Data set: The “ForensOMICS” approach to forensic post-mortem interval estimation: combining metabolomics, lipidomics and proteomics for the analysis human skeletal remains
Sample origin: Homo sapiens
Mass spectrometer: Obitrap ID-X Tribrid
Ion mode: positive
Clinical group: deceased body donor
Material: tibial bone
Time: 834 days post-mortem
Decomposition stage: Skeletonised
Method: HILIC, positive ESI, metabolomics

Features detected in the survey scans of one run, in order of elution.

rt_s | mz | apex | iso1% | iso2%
298 | 534.219 | 7.5e4 | - | -
298 | 144.065 | 6.8e4 | - | -
298 | 110.071 | 6.4e4 | - | -
298 | 297.118 | 6.4e4 | - | -
300 | 206.092 | 5.5e4 | - | -
301 | 770.547 | 2.7e5 | - | -
301 | 537.675 | 2.3e5 | - | -
301 | 297.155 | 2.2e5 | - | -
301 | 355.208 | 2.0e5 | - | -
301 | 690.493 | 1.9e5 | - | -
301 | 483.375 | 1.6e5 | - | -
301 | 285.155 | 1.3e5 | - | -
301 | 964.710 | 1.3e5 | - | -
301 | 788.607 | 1.2e5 | - | -
301 | 446.166 | 1.2e5 | - | -
301 | 901.622 | 1.2e5 | - | -
301 | 141.102 | 1.1e5 | - | -
301 | 622.394 | 1.1e5 | - | -
301 | 467.300 | 1.1e5 | - | -
301 | 800.558 | 9.7e4 | - | -
301 | 319.137 | 9.4e4 | - | -
301 | 793.062 | 8.9e4 | - | -
301 | 342.212 | 8.5e4 | - | -
301 | 179.117 | 8.1e4 | - | -
301 | 292.126 | 8.1e4 | - | -
301 | 863.534 | 8.0e4 | - | -
301 | 305.156 | 7.9e4 | - | -
301 | 708.509 | 7.6e4 | - | -
301 | 524.450 | 7.1e4 | - | -
301 | 385.171 | 6.6e4 | - | -
301 | 583.743 | 6.6e4 | - | -
301 | 627.434 | 5.7e4 | - | -
301 | 600.381 | 5.3e4 | - | -
303 | 307.137 | 6.1e4 | - | -
303 | 436.399 | 6.1e4 | - | -
303 | 383.192 | 5.8e4 | - | -
303 | 467.802 | 5.4e4 | - | -
304 | 427.229 | 1.8e5 | - | -
304 | 592.752 | 1.4e5 | - | -
304 | 482.404 | 1.3e5 | - | -
304 | 330.212 | 6.2e4 | - | -
304 | 270.144 | 3.1e5 | 10 | -
304 | 478.189 | 2.3e5 | 16 | -
304 | 173.461 | 1.9e5 | - | -
304 | 816.638 | 1.9e5 | - | -
304 | 456.208 | 1.7e5 | 40 | -
304 | 727.023 | 1.5e5 | - | -
304 | 822.069 | 1.3e5 | - | -
304 | 449.211 | 1.3e5 | - | -
304 | 721.505 | 1.2e5 | 61 | -
304 | 328.197 | 1.2e5 | - | -
304 | 332.330 | 1.0e5 | - | -
304 | 570.456 | 9.5e4 | - | -
304 | 400.218 | 9.0e4 | - | -
304 | 468.388 | 7.4e4 | - | -
304 | 877.662 | 7.3e4 | - | -
304 | 422.200 | 6.5e4 | - | -
304 | 511.827 | 6.4e4 | - | -
304 | 554.391 | 6.4e4 | - | -
304 | 129.102 | 6.2e4 | - | -
304 | 501.266 | 6.0e4 | - | -
304 | 837.087 | 5.8e4 | - | -
304 | 651.119 | 5.6e4 | - | -
304 | 906.695 | 5.2e4 | - | -
305 | 514.225 | 2.3e5 | 29 | -
305 | 475.217 | 1.0e5 | - | -
305 | 864.036 | 5.7e4 | - | -
307 | 267.144 | 1.1e5 | - | -
307 | 159.027 | 1.1e5 | - | -
307 | 283.139 | 8.1e4 | - | -
308 | 341.181 | 1.3e5 | - | -
308 | 185.139 | 8.4e4 | - | -
308 | 363.163 | 7.1e4 | - | -
310 | 278.110 | 5.3e4 | - | -
310 | 548.726 | 2.0e5 | - | -
310 | 636.444 | 1.0e5 | - | -
310 | 325.150 | 8.1e4 | - | -
310 | 567.694 | 7.7e4 | - | -
310 | 611.720 | 6.4e4 | - | -
310 | 208.144 | 6.2e4 | - | -
310 | 729.589 | 5.7e4 | - | -
310 | 624.955 | 5.1e4 | - | -
311 | 734.521 | 1.9e5 | 35 | -
311 | 222.123 | 9.2e4 | - | -
313 | 267.112 | 5.5e4 | - | -
314 | 293.121 | 2.9e5 | - | -
314 | 174.123 | 2.2e5 | - | -
314 | 592.417 | 2.1e5 | - | -
314 | 253.129 | 1.6e5 | - | -
314 | 836.587 | 1.4e5 | - | -
314 | 920.684 | 1.4e5 | - | -
314 | 902.124 | 1.3e5 | - | -
314 | 112.086 | 1.1e5 | - | -
314 | 112.050 | 9.2e4 | - | -
314 | 625.727 | 8.6e4 | - | -
314 | 254.113 | 8.3e4 | - | -
314 | 735.020 | 7.5e4 | - | -
314 | 732.459 | 7.5e4 | - | -
314 | 329.192 | 6.7e4 | - | -
314 | 115.086 | 6.5e4 | - | -
314 | 384.199 | 6.4e4 | - | -
314 | 467.802 | 6.2e4 | - | -
314 | 665.795 | 5.7e4 | - | -
314 | 172.107 | 5.1e4 | - | -
314 | 136.048 | 6.0e4 | - | -
315 | 151.086 | 7.3e4 | - | -
317 | 173.091 | 3.3e5 | 9 | -
318 | 217.129 | 1.4e5 | - | -
318 | 397.171 | 1.1e5 | - | -
318 | 226.079 | 9.0e4 | - | -
318 | 127.086 | 8.9e4 | - | -
318 | 627.099 | 8.5e4 | - | -
318 | 197.091 | 8.1e4 | - | -
319 | 214.118 | 1.4e5 | - | -
319 | 705.010 | 9.2e4 | - | -
319 | 236.100 | 7.2e4 | - | -
319 | 419.153 | 5.7e4 | - | -
322 | 121.064 | 2.4e5 | - | -
322 | 201.134 | 2.2e5 | - | -
322 | 578.077 | 2.1e5 | - | -
322 | 563.067 | 2.0e5 | - | -
322 | 286.186 | 1.5e5 | - | -
322 | 337.147 | 1.5e5 | - | -
322 | 110.060 | 1.4e5 | - | -
322 | 483.877 | 1.4e5 | - | -
322 | 684.560 | 1.4e5 | - | -
322 | 128.081 | 1.3e5 | - | -
322 | 506.391 | 1.1e5 | - | -
322 | 865.594 | 1.1e5 | - | -
322 | 668.982 | 9.4e4 | - | -
322 | 534.386 | 8.9e4 | - | -
322 | 315.165 | 8.6e4 | - | -
322 | 452.394 | 8.3e4 | - | -
322 | 598.083 | 8.1e4 | - | -
322 | 391.158 | 8.0e4 | - | -
322 | 888.610 | 8.0e4 | - | -
322 | 511.828 | 7.7e4 | - | -
322 | 640.737 | 7.3e4 | - | -
322 | 946.151 | 6.3e4 | - | -
322 | 519.041 | 6.0e4 | - | -
322 | 427.229 | 5.6e4 | - | -
322 | 859.100 | 5.4e4 | - | -
322 | 745.585 | 5.3e4 | - | -
323 | 298.139 | 1.0e5 | - | -
325 | 323.132 | 6.7e4 | - | -
325 | 378.176 | 6.5e4 | - | -
325 | 198.087 | 5.4e4 | - | -
325 | 185.139 | 5.9e4 | - | -
325 | 776.485 | 5.3e4 | - | -
326 | 250.164 | 5.9e4 | - | -
328 | 268.103 | 2.9e5 | - | -
328 | 666.130 | 6.1e4 | - | -
328 | 103.808 | 5.5e4 | - | -
328 | 104.406 | 5.5e4 | - | -
328 | 888.109 | 5.7e4 | - | -
329 | 364.158 | 3.0e5 | - | -
329 | 156.113 | 1.8e5 | - | -
329 | 286.223 | 1.3e5 | - | -
329 | 173.460 | 1.2e5 | - | -
329 | 325.150 | 1.0e5 | - | -
329 | 448.216 | 9.8e4 | - | -
329 | 338.142 | 7.1e4 | - | -
329 | 539.717 | 5.4e4 | - | -
329 | 342.176 | 1.8e5 | - | -
329 | 426.234 | 1.6e5 | - | -
330 | 173.461 | 1.4e5 | - | -
330 | 580.428 | 1.3e5 | - | -
330 | 492.815 | 8.5e4 | - | -
330 | 299.134 | 8.4e4 | - | -
330 | 608.096 | 5.8e4 | - | -
330 | 864.532 | 5.5e4 | - | -
330 | 680.805 | 5.4e4 | - | -
330 | 885.547 | 5.1e4 | - | -
331 | 146.081 | 2.4e5 | - | -
333 | 638.469 | 3.3e5 | - | -
333 | 171.123 | 2.2e5 | - | -
333 | 858.098 | 2.1e5 | - | -
333 | 367.197 | 1.5e5 | 19 | -
333 | 744.581 | 1.1e5 | - | -
333 | 964.712 | 1.1e5 | - | -
333 | 636.444 | 9.8e4 | - | -
333 | 583.408 | 8.9e4 | - | -
333 | 656.529 | 8.4e4 | - | -
333 | 540.445 | 7.9e4 | - | -
333 | 757.034 | 5.5e4 | - | -
334 | 491.874 | 1.5e5 | - | -
334 | 110.071 | 1.1e5 | - | -
334 | 616.958 | 1.1e5 | - | -
334 | 297.154 | 5.3e4 | - | -
334 | 116.106 | 5.3e4 | - | -
336 | 309.116 | 1.3e5 | - | -
336 | 270.107 | 8.5e4 | - | -
336 | 226.118 | 5.2e4 | - | -
337 | 287.134 | 5.1e4 | - | -
339 | 594.443 | 2.4e5 | - | -
339 | 194.117 | 2.3e5 | - | -
339 | 327.200 | 1.6e5 | - | -
339 | 320.207 | 9.4e4 | - | -
339 | 880.612 | 8.9e4 | - | -
339 | 496.420 | 8.7e4 | - | -
339 | 469.359 | 8.5e4 | - | -
339 | 131.117 | 8.1e4 | - | -
339 | 199.071 | 7.1e4 | - | -
339 | 124.075 | 5.8e4 | - | -
339 | 153.113 | 5.1e4 | - | -
340 | 214.118 | 2.5e5 | - | -
340 | 238.079 | 2.1e5 | - | -
340 | 125.070 | 1.5e5 | - | -
340 | 227.149 | 1.1e5 | - | -
340 | 316.197 | 9.6e4 | - | -
340 | 173.462 | 9.2e4 | - | -
340 | 102.127 | 7.9e4 | - | -
340 | 498.266 | 7.0e4 | - | -
340 | 554.391 | 7.0e4 | - | -
340 | 394.171 | 6.2e4 | - | -
340 | 464.430 | 6.1e4 | - | -
340 | 564.070 | 5.4e4 | - | -
340 | 611.720 | 5.4e4 | - | -
340 | 597.511 | 5.2e4 | - | -
340 | 196.144 | 1.3e5 | - | -
342 | 128.081 | 1.0e5 | - | -
342 | 396.187 | 6.0e4 | - | -
343 | 612.424 | 6.0e4 | - | -
343 | 341.181 | 5.3e4 | - | -
344 | 390.174 | 1.7e5 | 15 | -
344 | 275.074 | 1.2e5 | - | -
345 | 368.192 | 2.8e5 | 17 | -
345 | 413.250 | 6.1e4 | - | -
346 | 158.117 | 1.5e5 | - | -
346 | 190.118 | 1.2e5 | - | -
346 | 426.245 | 8.3e4 | - | -
346 | 152.058 | 5.9e4 | - | -
346 | 157.108 | 2.1e5 | - | -
346 | 228.170 | 8.1e4 | - | -
347 | 382.208 | 1.0e5 | - | -
347 | 277.165 | 7.0e4 | - | -
347 | 356.192 | 6.4e4 | - | -
348 | 146.117 | 1.1e5 | - | -
348 | 400.218 | 5.8e4 | - | -
350 | 202.179 | 1.9e5 | - | -
350 | 266.110 | 8.8e4 | - | -
351 | 116.081 | 8.8e4 | - | -
351 | 568.398 | 8.6e4 | - | -
351 | 607.762 | 6.8e4 | - | -
351 | 131.081 | 5.8e4 | - | -
351 | 622.103 | 1.2e5 | - | -
351 | 844.584 | 7.4e4 | - | -
351 | 163.122 | 5.3e4 | - | -
353 | 548.392 | 1.9e5 | - | -
353 | 651.119 | 8.4e4 | - | -
353 | 622.439 | 8.2e4 | 44 | -
353 | 255.144 | 6.1e4 | - | -
353 | 444.190 | 5.1e4 | - | -
354 | 777.542 | 3.1e5 | 48 | -
354 | 505.890 | 3.0e5 | - | -
354 | 326.377 | 2.9e5 | - | -
354 | 835.583 | 2.9e5 | 97 | -
354 | 756.030 | 2.7e5 | - | -
354 | 879.609 | 2.1e5 | 80 | -
354 | 304.299 | 2.0e5 | 25 | -
354 | 948.716 | 1.9e5 | - | -
354 | 728.586 | 1.7e5 | - | -
354 | 821.567 | 1.7e5 | 58 | -
354 | 800.056 | 1.6e5 | - | -
354 | 526.430 | 1.6e5 | - | -
354 | 682.997 | 1.5e5 | - | -
354 | 721.504 | 1.5e5 | 49 | -
354 | 993.745 | 1.5e5 | - | -
354 | 905.693 | 1.4e5 | - | -
354 | 433.283 | 1.4e5 | - | -
354 | 660.984 | 1.4e5 | - | -
354 | 358.208 | 1.4e5 | - | -
354 | 401.261 | 1.4e5 | 25 | -
354 | 902.123 | 1.4e5 | 61 | -
354 | 866.095 | 1.3e5 | - | -
354 | 607.093 | 1.3e5 | - | -
354 | 593.087 | 1.3e5 | - | -
354 | 521.334 | 1.3e5 | - | -
354 | 563.736 | 1.3e5 | - | -
354 | 858.599 | 1.2e5 | - | -
354 | 539.048 | 1.2e5 | 78 | -
354 | 389.257 | 1.2e5 | - | -
354 | 305.156 | 1.2e5 | - | -
354 | 621.768 | 1.1e5 | - | -
354 | 578.412 | 1.1e5 | - | -
354 | 863.534 | 1.1e5 | 43 | -
354 | 565.359 | 1.1e5 | - | -
354 | 923.636 | 1.1e5 | - | -
354 | 332.330 | 1.0e5 | - | -
354 | 597.045 | 9.9e4 | - | -
354 | 616.958 | 9.6e4 | - | -
354 | 508.456 | 9.6e4 | - | -
354 | 536.402 | 9.5e4 | - | -
354 | 583.074 | 9.4e4 | - | -
354 | 666.129 | 9.3e4 | - | -
354 | 887.606 | 9.0e4 | - | -
354 | 512.414 | 8.9e4 | - | -
354 | 524.373 | 8.9e4 | - | -
354 | 115.086 | 8.6e4 | - | -
354 | 349.182 | 8.5e4 | - | -
354 | 636.778 | 8.5e4 | 89 | -
354 | 371.203 | 8.4e4 | - | -
354 | 967.662 | 8.3e4 | - | -
354 | 700.555 | 8.2e4 | 52 | -
354 | 655.412 | 8.1e4 | - | -
354 | 568.477 | 8.1e4 | - | -
354 | 228.145 | 7.4e4 | - | -
354 | 372.259 | 7.4e4 | - | -
354 | 646.968 | 7.3e4 | - | -
354 | 921.688 | 7.2e4 | - | -
354 | 261.130 | 7.0e4 | - | -
354 | 946.149 | 7.0e4 | - | -
354 | 685.563 | 7.0e4 | - | -
354 | 614.482 | 6.5e4 | - | -
354 | 141.113 | 6.5e4 | - | -
354 | 351.106 | 5.9e4 | - | -
354 | 178.122 | 5.9e4 | - | -
354 | 420.404 | 5.8e4 | - | -
354 | 673.494 | 5.8e4 | - | -
354 | 710.493 | 5.7e4 | - | -
354 | 443.339 | 5.7e4 | - | -
354 | 460.311 | 5.6e4 | - | -
354 | 627.435 | 5.5e4 | - | -
354 | 746.527 | 5.5e4 | - | -
354 | 539.281 | 5.4e4 | - | -
354 | 909.620 | 5.3e4 | 83 | -
354 | 859.101 | 5.3e4 | - | -
354 | 658.475 | 5.2e4 | - | -
354 | 760.461 | 5.2e4 | - | -
354 | 422.383 | 5.1e4 | - | -
355 | 173.461 | 8.3e4 | - | -
355 | 198.123 | 7.4e4 | - | -
355 | 133.085 | 5.6e4 | - | -
356 | 749.036 | 1.2e5 | - | -
356 | 386.203 | 1.2e5 | - | -
356 | 408.185 | 8.6e4 | - | -
356 | 369.176 | 1.8e5 | - | -
356 | 142.097 | 1.4e5 | - | -
356 | 843.580 | 1.4e5 | 84 | -
356 | 120.055 | 1.0e5 | - | -
356 | 946.652 | 5.2e4 | - | -
356 | 519.041 | 5.2e4 | - | -
358 | 112.086 | 1.2e5 | - | -
358 | 651.454 | 6.1e4 | - | -
359 | 201.134 | 8.1e4 | - | -
359 | 194.128 | 3.1e5 | - | -
359 | 174.087 | 2.6e5 | - | -
359 | 231.144 | 1.8e5 | - | -
359 | 156.076 | 9.0e4 | - | -
359 | 524.707 | 7.2e4 | - | -
359 | 285.155 | 7.2e4 | - | -
359 | 280.096 | 6.5e4 | - | -
359 | 116.106 | 6.4e4 | - | -
362 | 439.229 | 7.9e4 | - | -
362 | 292.126 | 5.7e4 | - | -
362 | 270.144 | 1.1e5 | - | -
362 | 514.389 | 7.3e4 | - | -
362 | 131.117 | 5.6e4 | - | -
362 | 945.649 | 5.5e4 | - | -
363 | 144.982 | 2.7e5 | - | -
363 | 272.123 | 9.5e4 | - | -
363 | 910.121 | 7.5e4 | - | -
363 | 117.138 | 7.3e4 | - | -
363 | 467.801 | 5.8e4 | - | -
364 | 131.100 | 2.8e5 | - | -
364 | 170.128 | 6.1e4 | - | -
364 | 524.281 | 5.4e4 | - | -
365 | 173.460 | 2.7e5 | - | -
365 | 521.771 | 1.9e5 | - | -
365 | 130.102 | 8.0e4 | - | -
366 | 453.784 | 2.0e5 | - | -
366 | 492.815 | 1.2e5 | - | -
366 | 130.100 | 3.4e5 | - | -
366 | 512.821 | 9.4e4 | - | -
366 | 472.250 | 7.1e4 | - | -
366 | 231.169 | 6.7e4 | - | -
366 | 489.805 | 6.4e4 | - | -
366 | 569.067 | 5.2e4 | - | -
367 | 211.107 | 5.3e4 | - | -
368 | 252.095 | 1.7e5 | - | -
368 | 228.170 | 1.0e5 | - | -
368 | 185.139 | 6.8e4 | - | -
368 | 201.098 | 6.3e4 | - | -
368 | 323.132 | 5.6e4 | - | -
368 | 415.291 | 5.4e4 | - | -
368 | 278.110 | 2.3e5 | 17 | -
368 | 367.161 | 5.8e4 | - | -
368 | 280.176 | 5.7e4 | - | -
369 | 406.169 | 1.5e5 | - | -
369 | 230.113 | 6.7e4 | - | -
370 | 384.187 | 3.2e5 | 19 | -
370 | 239.102 | 2.4e5 | 12 | -
370 | 426.234 | 1.1e5 | - | -
371 | 131.094 | 1.7e5 | - | -
371 | 511.326 | 1.1e5 | - | -
371 | 735.020 | 5.5e4 | - | -
372 | 130.100 | 2.8e5 | 16 | -
372 | 196.069 | 1.0e5 | - | -
372 | 173.462 | 6.6e4 | - | -
372 | 130.103 | 6.5e4 | - | -
